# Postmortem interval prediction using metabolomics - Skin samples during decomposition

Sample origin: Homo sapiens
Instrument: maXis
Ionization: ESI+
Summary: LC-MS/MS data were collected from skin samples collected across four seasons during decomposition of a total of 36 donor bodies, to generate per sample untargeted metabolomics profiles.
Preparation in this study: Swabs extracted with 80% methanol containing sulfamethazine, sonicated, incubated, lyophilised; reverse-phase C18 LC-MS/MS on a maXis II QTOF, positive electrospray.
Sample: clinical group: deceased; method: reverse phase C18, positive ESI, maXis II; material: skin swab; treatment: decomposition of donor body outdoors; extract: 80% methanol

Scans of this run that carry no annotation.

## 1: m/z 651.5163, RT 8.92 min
m/z 651.5114 ... 100.00; 337.1022 ... 38.38; 649.4987 ... 23.36; 353.2729 ... 11.03; 338.1044 ... 10.06; 648.5108 ... 9.30; 648.4567 ... 7.31; 649.4091 ... 7.10; 164.0831 ... 6.06; 185.1507 ... 5.65.

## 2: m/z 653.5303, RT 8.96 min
m/z 653.5274 ... 100.00; 651.5168 ... 66.06; 337.1042 ... 63.38; 338.1042 ... 20.23; 353.2742 ... 14.15; 356.2826 ... 9.22; 651.3956 ... 8.95; 650.4626 ... 8.06; 650.4375 ... 6.98; 489.3967 ... 6.89.

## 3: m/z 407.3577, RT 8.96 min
m/z 203.1731 ... 100.00; 217.1924 ... 94.89; 204.1886 ... 32.72; 161.1348 ... 24.54; 204.1662 ... 22.50; 175.1443 ... 20.45; 270.2273 ... 20.45; 311.2877 ... 19.22; 97.1065 ... 18.61; 229.2086 ... 15.13.

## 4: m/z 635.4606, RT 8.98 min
m/z 635.4646 ... 100.00; 617.4614 ... 39.62; 339.2948 ... 23.36; 183.1002 ... 15.70; 135.1112 ... 14.95; 211.0959 ... 12.15; 633.4709 ... 11.96; 224.1746 ... 11.77; 337.2234 ... 11.03; 618.4507 ... 11.03.

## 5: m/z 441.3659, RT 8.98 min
m/z 439.3801 ... 100.00; 109.1061 ... 82.11; 223.1464 ... 60.97; 259.2251 ... 56.92; 181.1241 ... 55.29; 235.1592 ... 53.66; 269.2372 ... 53.66; 195.1419 ... 52.84; 97.0660 ... 48.79; 205.1883 ... 48.79.

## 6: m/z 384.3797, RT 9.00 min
m/z 366.3457 ... 100.00; 149.1264 ... 90.49; 273.1920 ... 88.94; 188.1192 ... 68.28; 321.3043 ... 61.93; 163.1560 ... 57.13; 237.2585 ... 57.13; 338.3646 ... 55.57; 279.2709 ... 47.62; 382.3085 ... 44.47.

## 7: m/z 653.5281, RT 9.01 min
m/z 653.5267 ... 100.00; 651.5101 ... 60.11; 337.0947 ... 27.17; 338.1070 ... 12.07; 651.4424 ... 11.05; 633.4973 ... 8.01; 128.0154 ... 6.08; 399.2451 ... 5.57; 350.2249 ... 5.48; 388.0022 ... 4.90.

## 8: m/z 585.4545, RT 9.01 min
m/z 411.3649 ... 100.00; 583.4457 ... 42.99; 412.3575 ... 31.32; 397.3401 ... 9.78; 383.3441 ... 9.09; 583.5126 ... 7.31; 570.4980 ... 6.92; 157.0792 ... 6.32; 301.2141 ... 6.03; 151.0987 ... 5.53.

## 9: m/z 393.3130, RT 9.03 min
m/z 393.3163 ... 100.00; 268.1890 ... 84.72; 268.1617 ... 35.40; 133.0947 ... 28.91; 322.2135 ... 25.32; 225.1692 ... 24.67; 107.0782 ... 24.02; 83.0885 ... 22.40; 255.2116 ... 22.40; 269.1789 ... 22.08.

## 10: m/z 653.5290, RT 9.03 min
m/z 653.5291 ... 100.00; 337.1036 ... 54.25; 651.5083 ... 51.76; 355.2804 ... 9.43; 294.2275 ... 6.98; 338.1203 ... 6.78; 412.3628 ... 6.78; 337.0512 ... 5.99; 579.5008 ... 5.89; 197.0586 ... 5.60.

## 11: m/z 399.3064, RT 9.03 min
m/z 399.3060 ... 100.00; 200.1647 ... 28.26; 175.1457 ... 26.40; 338.0909 ... 23.61; 163.1168 ... 23.16; 193.1949 ... 22.69; 396.2950 ... 19.92; 397.3715 ... 19.92; 337.1105 ... 19.45; 176.1553 ... 14.82.

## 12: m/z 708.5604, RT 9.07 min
m/z 227.1992 ... 100.00; 708.5537 ... 61.57; 228.1995 ... 31.74; 365.1280 ... 29.76; 255.2148 ... 9.34; 123.1229 ... 7.06; 447.3012 ... 6.76; 281.1591 ... 6.45; 435.2737 ... 6.38; 261.2182 ... 6.23.

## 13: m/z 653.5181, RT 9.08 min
m/z 337.1044 ... 100.00; 653.5266 ... 96.92; 411.3590 ... 78.76; 651.5135 ... 70.51; 412.3607 ... 21.03; 338.1065 ... 13.15; 337.2977 ... 9.72; 151.1454 ... 9.37; 353.1233 ... 8.80; 650.4236 ... 8.80.

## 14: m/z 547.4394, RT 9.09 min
m/z 545.4188 ... 100.00; 175.1345 ... 73.78; 319.2248 ... 71.72; 117.0951 ... 66.23; 119.0845 ... 52.40; 176.1549 ... 46.19; 300.2632 ... 44.82; 138.1317 ... 41.39; 119.1053 ... 39.98; 337.1082 ... 37.24.

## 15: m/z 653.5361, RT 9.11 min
m/z 337.1087 ... 100.00; 653.5291 ... 90.82; 651.5177 ... 42.72; 411.3666 ... 15.84; 338.1118 ... 14.28; 650.5207 ... 13.01; 651.4448 ... 12.87; 149.0647 ... 11.60; 365.1371 ... 10.33; 401.2317 ... 9.90.

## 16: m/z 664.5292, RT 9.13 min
m/z 227.2013 ... 100.00; 664.5214 ... 65.67; 228.2023 ... 46.34; 383.1423 ... 33.67; 662.5762 ... 33.33; 661.4800 ... 31.01; 495.2684 ... 30.32; 261.2231 ... 29.66; 662.5329 ... 28.66; 338.3188 ... 26.66.

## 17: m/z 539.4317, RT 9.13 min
m/z 539.4254 ... 100.00; 97.1068 ... 23.18; 255.2263 ... 17.22; 282.2840 ... 17.22; 265.2007 ... 16.88; 537.2259 ... 16.88; 243.2039 ... 16.55; 282.2241 ... 16.55; 497.2985 ... 15.89; 168.0660 ... 15.56.

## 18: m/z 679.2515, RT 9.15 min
m/z 365.1339 ... 100.00; 337.1058 ... 56.88; 366.1335 ... 54.10; 677.4953 ... 32.40; 337.0528 ... 27.54; 677.5432 ... 26.78; 365.0762 ... 20.92; 179.1094 ... 19.38; 259.9156 ... 16.08; 200.1484 ... 14.79.

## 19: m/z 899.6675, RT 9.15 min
m/z 899.6703 ... 100.00; 897.6672 ... 24.32; 896.6917 ... 5.10; 283.2615 ... 4.55; 897.5380 ... 4.21; 307.2685 ... 3.96; 248.2408 ... 3.74; 587.4084 ... 3.49; 897.7278 ... 3.27; 128.1549 ... 2.93.

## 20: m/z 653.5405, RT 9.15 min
m/z 337.1003 ... 100.00; 653.5359 ... 86.52; 411.3602 ... 45.83; 651.5041 ... 42.26; 651.5512 ... 41.06; 338.0966 ... 33.33; 412.3676 ... 15.08; 651.4144 ... 14.49; 398.3786 ... 13.70; 411.3165 ... 13.70.

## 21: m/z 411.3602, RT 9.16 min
m/z 411.3543 ... 100.00; 177.1608 ... 16.55; 161.1225 ... 13.24; 147.1134 ... 11.59; 96.0863 ... 11.43; 353.3121 ... 11.43; 218.1988 ... 9.94; 340.2698 ... 9.11; 175.1167 ... 8.78; 184.1087 ... 8.78.

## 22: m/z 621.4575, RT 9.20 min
m/z 619.4894 ... 100.00; 619.4337 ... 58.54; 255.2290 ... 30.49; 227.2013 ... 25.12; 223.1208 ... 21.92; 283.2611 ... 20.85; 619.3677 ... 18.71; 618.4928 ... 18.44; 199.1662 ... 16.85; 539.9971 ... 15.77.

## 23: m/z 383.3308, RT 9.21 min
m/z 247.2387 ... 100.00; 163.1253 ... 78.94; 381.3497 ... 63.03; 197.1220 ... 53.78; 366.3815 ... 52.93; 146.0735 ... 52.07; 179.1793 ... 52.07; 271.2410 ... 52.07; 85.1006 ... 50.39; 257.1774 ... 47.89.

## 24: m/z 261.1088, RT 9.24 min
m/z 162.0907 ... 100.00.

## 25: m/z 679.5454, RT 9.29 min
m/z 679.5508 ... 100.00; 365.1314 ... 63.62; 337.1032 ... 27.27; 677.5234 ... 16.80; 338.1155 ... 13.85; 383.3287 ... 6.96; 361.2568 ... 5.74; 307.2289 ... 5.60; 307.2547 ... 5.10; 213.1888 ... 5.03.

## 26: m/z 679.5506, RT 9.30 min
m/z 679.5485 ... 100.00; 365.1340 ... 42.70; 677.5056 ... 14.37; 337.1068 ... 12.70; 366.1361 ... 6.83; 677.4490 ... 6.03; 676.5562 ... 5.99; 307.2633 ... 5.03; 337.0486 ... 3.18; 336.2033 ... 3.02.

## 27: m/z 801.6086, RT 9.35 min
m/z 801.6038 ... 100.00; 799.6001 ... 13.40; 799.5747 ... 10.68; 601.4365 ... 4.53; 797.6400 ... 3.71; 521.3505 ... 3.01; 336.1524 ... 2.93; 349.1875 ... 2.86; 799.6684 ... 2.83; 323.2480 ... 2.51.

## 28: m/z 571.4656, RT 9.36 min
m/z 411.3668 ... 100.00; 569.4808 ... 20.00; 412.3643 ... 18.69; 411.1843 ... 13.94; 412.3315 ... 13.94; 401.3255 ... 12.62; 568.4553 ... 11.97; 405.0599 ... 11.64; 259.2058 ... 10.82; 383.3217 ... 9.67.

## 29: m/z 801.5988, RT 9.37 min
m/z 801.6003 ... 100.00; 799.5986 ... 10.89; 798.6258 ... 4.89; 797.6165 ... 4.81; 798.6702 ... 4.44; 485.3532 ... 3.94; 798.5696 ... 3.78; 227.1993 ... 3.29; 203.1770 ... 3.04; 429.3513 ... 2.88.

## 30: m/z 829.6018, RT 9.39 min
m/z 829.5913 ... 100.00; 827.6541 ... 6.00; 827.5873 ... 4.66; 601.3868 ... 3.64; 826.6085 ... 3.44; 826.6653 ... 3.41; 530.3607 ... 2.92; 227.2017 ... 2.85; 307.2542 ... 2.39; 117.0864 ... 2.26.

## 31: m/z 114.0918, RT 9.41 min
m/z 114.0921 ... 100.00; 114.0606 ... 12.57.

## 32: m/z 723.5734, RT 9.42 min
m/z 723.5699 ... 100.00; 721.5504 ... 47.97; 283.2633 ... 4.75; 443.3266 ... 3.50; 444.3449 ... 2.66; 441.3180 ... 2.51; 284.2595 ... 2.27; 719.4915 ... 1.93; 425.3245 ... 1.91; 427.3167 ... 1.88.

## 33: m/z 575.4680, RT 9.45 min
m/z 575.4681 ... 100.00; 319.2288 ... 21.86; 279.2347 ... 12.13; 321.2463 ... 11.57; 239.2403 ... 11.15; 321.2222 ... 10.86; 572.5441 ... 9.73; 319.2733 ... 8.89; 137.1344 ... 8.61; 180.1377 ... 7.62.

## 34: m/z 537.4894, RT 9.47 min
m/z 537.4895 ... 100.00; 95.0849 ... 8.26; 263.2335 ... 6.92; 91.0595 ... 5.08; 262.2425 ... 5.03; 176.1456 ... 4.63; 97.0915 ... 4.58; 165.1303 ... 4.48; 155.1154 ... 4.23; 195.1879 ... 4.08.

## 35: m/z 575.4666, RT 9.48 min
m/z 575.4661 ... 100.00; 321.2383 ... 58.98; 279.2405 ... 31.86; 353.2689 ... 29.49; 165.0547 ... 29.08; 322.2568 ... 27.88; 573.4088 ... 27.49; 266.2412 ... 23.90; 227.2010 ... 23.11; 266.2751 ... 22.71.

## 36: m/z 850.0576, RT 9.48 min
m/z 808.0145 ... 100.00; 847.6279 ... 30.71; 850.0649 ... 24.80; 675.9715 ... 22.44; 809.0017 ... 18.90; 117.0841 ... 17.32; 846.6385 ... 15.55; 115.1121 ... 15.36; 244.2018 ... 15.36; 299.0672 ... 14.97.

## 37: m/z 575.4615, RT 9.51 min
m/z 575.4614 ... 100.00; 319.2191 ... 20.80; 573.4563 ... 4.34; 179.1862 ... 3.67; 261.1199 ... 3.50; 241.2102 ... 3.36; 337.1137 ... 3.36; 320.2209 ... 3.14; 413.3300 ... 3.01; 255.2167 ... 2.75.

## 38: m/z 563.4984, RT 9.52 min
m/z 281.2217 ... 100.00; 105.0685 ... 85.92; 163.1040 ... 82.07; 263.2484 ... 82.07; 312.2641 ... 75.62; 165.1059 ... 71.77; 245.2316 ... 71.77; 96.0934 ... 69.23; 165.1338 ... 69.23; 143.0970 ... 66.69.

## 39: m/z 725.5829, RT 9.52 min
m/z 725.5834 ... 100.00; 723.5644 ... 25.17; 722.5637 ... 8.10; 563.3768 ... 4.34; 721.5247 ... 3.98; 262.2680 ... 3.26; 722.5079 ... 3.23; 488.2916 ... 2.58; 439.3509 ... 2.51; 722.4622 ... 2.51.

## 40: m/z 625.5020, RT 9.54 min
m/z 625.4957 ... 100.00; 623.5087 ... 5.78; 323.2589 ... 2.30; 178.1187 ... 1.82; 234.1456 ... 1.59; 229.2135 ... 1.44; 453.3035 ... 1.41; 397.2904 ... 1.34; 272.2035 ... 1.29; 274.9326 ... 1.29.

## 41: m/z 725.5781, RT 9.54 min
m/z 725.5876 ... 100.00; 723.5637 ... 32.28; 722.5763 ... 11.25; 721.5569 ... 7.01; 412.3583 ... 4.17; 723.6385 ... 3.56; 443.3456 ... 3.49; 227.2016 ... 3.34; 258.1203 ... 3.03; 659.4360 ... 2.99.

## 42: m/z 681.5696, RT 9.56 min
m/z 681.5612 ... 100.00; 679.5446 ... 66.70; 365.1308 ... 36.08; 337.1012 ... 25.90; 678.5212 ... 23.21; 366.1328 ... 12.76; 397.2902 ... 8.78; 399.3127 ... 7.79; 401.2361 ... 6.08; 310.2861 ... 5.14.

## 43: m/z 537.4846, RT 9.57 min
m/z 262.2501 ... 100.00; 96.0892 ... 34.18; 281.1780 ... 33.17; 519.1602 ... 31.16; 280.2605 ... 30.66; 95.0548 ... 28.65; 109.1060 ... 28.65; 163.1523 ... 26.63; 271.2194 ... 26.63; 263.2505 ... 25.63.

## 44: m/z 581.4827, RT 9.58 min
m/z 299.2572 ... 100.00; 281.2464 ... 54.04; 300.2711 ... 42.63; 183.1406 ... 35.09; 245.2294 ... 29.52; 564.5010 ... 27.85; 263.2372 ... 27.58; 579.4947 ... 25.63; 97.1067 ... 24.24; 563.5217 ... 23.11.

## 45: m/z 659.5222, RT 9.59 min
m/z 659.5129 ... 100.00; 657.4979 ... 19.06; 283.2630 ... 14.21; 657.4446 ... 10.40; 319.2245 ... 6.85; 321.2158 ... 5.94; 321.2420 ... 5.69; 656.4583 ... 4.46; 657.3142 ... 4.46; 577.4404 ... 3.88.

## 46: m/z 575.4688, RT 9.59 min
m/z 575.4666 ... 100.00; 319.2246 ... 35.21; 227.1988 ... 28.76; 320.2158 ... 15.23; 366.1268 ... 11.16; 227.1051 ... 10.30; 322.2236 ... 9.87; 227.1441 ... 9.44; 560.5168 ... 9.44; 195.0667 ... 9.23.

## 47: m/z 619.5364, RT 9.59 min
m/z 619.5343 ... 100.00; 601.5215 ... 80.62; 227.1980 ... 49.39; 601.4717 ... 42.65; 602.5050 ... 30.81; 185.1223 ... 23.88; 617.5054 ... 23.67; 601.4188 ... 17.55; 545.4855 ... 17.14; 540.0143 ... 15.31.

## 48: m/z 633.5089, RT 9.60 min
m/z 633.5067 ... 100.00; 631.4888 ... 40.41; 631.4606 ... 30.35; 617.5153 ... 17.48; 183.1397 ... 10.22; 283.2671 ... 7.83; 307.2647 ... 6.43; 169.1087 ... 6.10; 353.2729 ... 5.61; 283.2434 ... 5.52.

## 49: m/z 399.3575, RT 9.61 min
m/z 124.0977 ... 100.00; 149.1254 ... 98.66; 303.3040 ... 96.11; 381.3527 ... 86.98; 97.0641 ... 83.09; 174.1407 ... 83.09; 300.2729 ... 83.09; 95.0868 ... 80.50; 178.1376 ... 75.31; 177.1212 ... 64.94.

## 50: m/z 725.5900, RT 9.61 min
m/z 723.5452 ... 100.00; 723.5753 ... 96.56; 443.3177 ... 39.16; 723.4740 ... 38.38; 722.5870 ... 31.79; 411.3669 ... 28.68; 155.0753 ... 26.36; 412.3634 ... 25.98; 382.3797 ... 22.10; 551.3245 ... 22.10.

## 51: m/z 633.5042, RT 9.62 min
m/z 633.5031 ... 100.00; 631.4849 ... 68.07; 617.5056 ... 48.10; 339.2848 ... 28.05; 353.2637 ... 22.38; 319.2272 ... 17.74; 618.5252 ... 10.49; 251.2258 ... 9.10; 340.3036 ... 8.91; 125.0989 ... 7.61.

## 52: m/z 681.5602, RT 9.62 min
m/z 681.5630 ... 100.00; 365.1310 ... 66.65; 679.5405 ... 30.69; 337.1010 ... 23.36; 679.4850 ... 13.88; 678.5251 ... 12.93; 366.1350 ... 12.59; 338.1047 ... 10.69; 399.3143 ... 10.69; 679.4481 ... 10.60.

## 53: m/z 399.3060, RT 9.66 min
m/z 358.1744 ... 100.00; 164.1389 ... 92.59; 397.3901 ... 69.09; 241.1602 ... 66.13; 338.3237 ... 54.41; 397.2993 ... 52.91; 297.0629 ... 45.57; 381.3072 ... 32.34; 298.0030 ... 22.04; 381.3519 ... 16.17.

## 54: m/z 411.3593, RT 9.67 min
m/z 411.3550 ... 100.00; 275.2744 ... 6.11; 117.0692 ... 5.65; 393.2751 ... 4.96; 244.1872 ... 4.66; 409.3409 ... 4.58; 139.1531 ... 4.12; 93.0642 ... 3.82; 363.3111 ... 3.74; 355.2915 ... 3.59.

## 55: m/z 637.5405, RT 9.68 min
m/z 635.5240 ... 100.00; 339.2792 ... 68.95; 617.5170 ... 37.49; 618.5087 ... 36.66; 279.2370 ... 33.54; 634.4913 ... 28.56; 353.2537 ... 27.33; 340.2832 ... 18.22; 183.1356 ... 16.98; 339.2376 ... 16.98.

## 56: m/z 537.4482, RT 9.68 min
m/z 537.4438 ... 100.00; 335.2688 ... 5.25; 489.8234 ... 4.34; 521.4360 ... 4.34; 501.4044 ... 4.24; 531.2293 ... 3.64; 530.3922 ... 3.13; 381.7857 ... 3.03; 517.4775 ... 3.03; 518.5307 ... 2.93.

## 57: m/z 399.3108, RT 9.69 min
m/z 399.3079 ... 100.00; 95.0856 ... 28.93; 127.1156 ... 28.93; 382.3362 ... 23.03; 151.0658 ... 22.55; 397.2707 ... 21.08; 338.0792 ... 18.63; 366.3070 ... 15.20; 315.1833 ... 13.72; 384.3153 ... 13.72.

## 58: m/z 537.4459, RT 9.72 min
m/z 537.4467 ... 100.00; 299.2963 ... 7.06; 319.7779 ... 5.15; 477.3889 ... 4.34; 534.2935 ... 3.31; 262.2330 ... 3.16; 535.4474 ... 3.16; 312.2058 ... 3.02; 381.8055 ... 3.02; 529.3651 ... 2.94.

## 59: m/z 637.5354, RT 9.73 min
m/z 637.5375 ... 100.00; 635.5350 ... 15.76; 339.2905 ... 15.36; 634.4615 ... 11.32; 617.4931 ... 8.40; 617.5286 ... 7.76; 234.2094 ... 5.50; 265.1188 ... 5.09; 635.4697 ... 5.09; 601.4769 ... 4.85.

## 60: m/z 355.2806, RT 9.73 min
m/z 355.2840 ... 100.00; 353.1344 ... 7.97; 353.2500 ... 6.56.

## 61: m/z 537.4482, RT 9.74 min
m/z 537.4512 ... 100.00; 535.3481 ... 4.02; 535.4234 ... 3.71; 519.4841 ... 3.56; 276.1426 ... 3.41; 299.0695 ... 3.31; 366.3506 ... 3.31; 97.1051 ... 2.85; 117.0307 ... 2.85; 224.2063 ... 2.75.

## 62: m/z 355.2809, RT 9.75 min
m/z 355.2835 ... 100.00; 355.2376 ... 38.06; 355.1660 ... 11.95; 354.3238 ... 10.69; 354.2746 ... 10.06.

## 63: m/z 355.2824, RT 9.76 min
m/z 216.0971 ... 100.00; 207.1347 ... 92.11; 353.2824 ... 60.53.

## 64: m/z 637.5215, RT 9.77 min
m/z 635.4983 ... 100.00; 635.5318 ... 96.38; 95.0848 ... 81.40; 635.6069 ... 68.57; 365.1261 ... 57.12; 618.5145 ... 52.85; 337.1017 ... 50.71; 277.1858 ... 50.00; 617.5125 ... 49.27; 353.2758 ... 47.12.

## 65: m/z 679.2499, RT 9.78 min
m/z 365.1357 ... 100.00; 337.0989 ... 44.65; 366.1395 ... 22.39; 338.1061 ... 13.84; 677.5255 ... 9.63; 283.2700 ... 8.36; 366.1072 ... 6.38; 677.4880 ... 5.65; 675.5244 ... 4.81; 170.0872 ... 4.69.

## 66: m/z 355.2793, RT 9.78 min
m/z 355.2767 ... 100.00; 266.9988 ... 7.28.

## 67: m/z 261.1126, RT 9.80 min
m/z 261.1116 ... 100.00; 205.0862 ... 5.59; 163.9774 ... 5.46; 259.1191 ... 5.18.

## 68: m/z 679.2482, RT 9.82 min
m/z 365.1298 ... 100.00; 337.1052 ... 78.32; 366.1344 ... 19.86; 677.5270 ... 8.94; 283.2700 ... 8.26; 676.9587 ... 5.00; 195.1074 ... 4.87; 333.0083 ... 4.67; 423.3350 ... 4.47; 367.1563 ... 4.33.

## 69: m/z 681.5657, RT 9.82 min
m/z 365.1354 ... 100.00; 681.5663 ... 91.46; 679.5340 ... 56.01; 337.0992 ... 49.93; 366.1414 ... 34.62; 338.1082 ... 15.87; 679.4567 ... 8.32; 678.5290 ... 7.97; 337.0328 ... 7.62; 603.9338 ... 5.29.

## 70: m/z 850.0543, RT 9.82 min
m/z 807.9870 ... 100.00; 255.2324 ... 49.34; 850.0472 ... 36.28; 323.2988 ... 33.01; 173.1478 ... 25.81; 676.4792 ... 24.18; 227.1950 ... 22.55; 175.9782 ... 22.22; 248.9214 ... 21.90; 847.6424 ... 21.90.

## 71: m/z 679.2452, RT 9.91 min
m/z 365.1352 ... 100.00; 337.0973 ... 43.77; 366.1363 ... 19.45; 338.1132 ... 6.70; 677.5491 ... 5.02; 335.1562 ... 3.53; 364.9551 ... 3.28; 407.8314 ... 2.39; 307.2539 ... 2.35; 676.5110 ... 2.21.

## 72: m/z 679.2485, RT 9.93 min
m/z 365.1270 ... 100.00; 337.1026 ... 71.14; 366.1408 ... 42.53; 200.9456 ... 21.58; 677.5151 ... 16.91; 338.1018 ... 13.66; 184.0735 ... 12.48; 336.9291 ... 9.63; 476.9891 ... 8.58; 338.1862 ... 8.33.

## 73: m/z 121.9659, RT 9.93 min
m/z 121.9677 ... 100.00; 122.0951 ... 15.58; 121.0842 ... 9.21.

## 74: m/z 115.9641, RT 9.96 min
m/z 115.9628 ... 100.00; 92.9407 ... 24.79.

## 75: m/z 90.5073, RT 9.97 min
m/z 88.0033 ... 100.00; 88.0210 ... 36.40; 87.0061 ... 32.03; 77.9845 ... 30.59.
